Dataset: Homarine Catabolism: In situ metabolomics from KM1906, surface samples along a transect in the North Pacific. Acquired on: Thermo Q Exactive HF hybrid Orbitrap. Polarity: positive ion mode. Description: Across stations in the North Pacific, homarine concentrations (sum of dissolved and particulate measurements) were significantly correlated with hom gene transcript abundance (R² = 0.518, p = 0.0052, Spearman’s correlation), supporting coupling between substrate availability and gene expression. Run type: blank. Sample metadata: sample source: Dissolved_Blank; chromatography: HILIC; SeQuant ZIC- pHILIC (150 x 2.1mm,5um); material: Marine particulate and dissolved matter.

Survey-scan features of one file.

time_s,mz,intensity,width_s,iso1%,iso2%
497,148.039,2.3e4,101,-,-
497,212.165,1.9e4,4,-,-
497,189.148,1.5e4,15,-,-
498,164.045,4.1e4,22,-,-
498,67.042,2.5e4,142,-,-
498,227.291,2.0e4,9,-,-
499,111.056,5.7e4,40,-,-
499,167.045,3.7e4,19,-,-
499,121.040,1.9e4,18,-,-
499,124.039,1.7e4,23,-,-
500,185.154,1.8e4,10,-,-
501,136.112,1.8e4,37,-,-
502,222.112,4.7e4,21,-,-
502,114.055,3.0e4,25,-,-
502,145.097,1.5e4,14,-,-
503,136.062,1.9e4,27,-,-
503,117.066,1.7e4,13,-,-
503,294.076,1.7e4,10,-,-
505,152.128,1.9e4,6,-,-
505,140.054,2.7e4,18,-,-
505,149.035,2.3e4,16,-,-
505,132.066,2.3e4,22,-,-
505,360.180,2.0e4,95,-,-
507,184.072,5.9e4,17,-,-
507,178.107,5.4e4,20,-,-
507,189.113,3.5e4,54,-,-
507,156.051,3.4e4,17,-,-
507,141.037,2.9e4,21,-,-
507,384.358,2.1e4,146,-,-
507,390.964,2.0e4,28,-,-
507,144.063,2.0e4,8,-,-
507,156.038,1.9e4,14,-,-
507,200.058,1.9e4,11,-,-
507,117.102,1.8e4,47,-,-
507,105.068,1.8e4,79,-,-
507,275.175,1.5e4,13,-,-
507,128.071,1.5e4,21,-,-
507,141.113,8.6e4,140,-,-
507,225.131,2.2e4,12,-,-
507,153.077,1.7e4,37,-,-
507,160.097,1.6e4,29,-,-
508,166.050,6.6e4,29,-,-
508,157.074,3.7e4,18,-,-
508,111.069,3.2e4,20,-,-
508,187.126,3.1e4,153,-,-
508,138.028,3.0e4,19,-,-
508,136.039,2.9e4,12,-,-
508,158.137,2.4e4,12,-,-
508,202.180,1.9e4,148,-,-
508,111.081,1.6e4,23,-,-
508,243.055,1.6e4,16,-,-
509,193.010,3.8e4,19,-,-
509,195.088,3.2e4,121,-,-
509,230.048,2.4e4,12,-,-
509,340.348,2.3e4,72,-,-
509,324.217,2.2e4,39,-,-
509,276.128,2.1e4,14,-,-
509,680.481,1.9e4,8,-,-
509,164.971,1.8e4,12,-,-
509,156.077,1.8e4,15,-,-
509,188.032,1.7e4,19,-,-
509,185.076,1.6e4,17,-,-
509,140.082,1.5e4,36,-,-
510,154.057,5.7e4,17,-,-
510,218.062,3.6e4,20,-,-
510,152.057,2.3e4,30,-,-
510,146.081,2.2e4,35,-,-
510,71.050,1.5e4,39,-,-
511,258.117,3.2e4,19,-,-
511,208.181,2.0e4,21,-,-
512,154.050,8.0e4,28,-,-
512,149.100,3.1e4,19,-,-
512,186.072,2.9e4,21,-,-
512,108.045,2.4e4,15,-,-
513,178.039,3.0e4,18,-,-
513,142.004,1.9e4,53,-,-
513,170.118,1.8e4,21,-,-
513,166.975,1.8e4,34,-,-
513,169.086,1.7e4,10,-,-
513,244.263,1.6e4,11,-,-
514,396.395,2.2e4,41,-,-
514,107.049,2.0e4,28,-,-
515,142.123,3.9e4,45,-,-
515,185.165,1.9e4,26,-,-
515,125.082,1.8e4,7,-,-
516,125.130,6.4e4,16,-,-
516,236.149,5.8e4,18,-,-
516,129.102,3.1e4,18,-,-
516,143.107,1.9e4,41,-,-
516,208.169,1.6e4,8,-,-
517,111.081,1.9e4,8,-,-
517,479.865,1.9e4,38,-,-
517,95.019,1.7e4,47,-,-
518,162.984,2.1e4,91,-,-
518,120.056,1.5e4,22,-,-
518,126.074,1.5e4,7,-,-
519,124.039,1.8e4,18,-,-
519,313.176,1.8e4,32,-,-
519,477.869,1.8e4,10,-,-
519,553.871,1.7e4,14,-,-
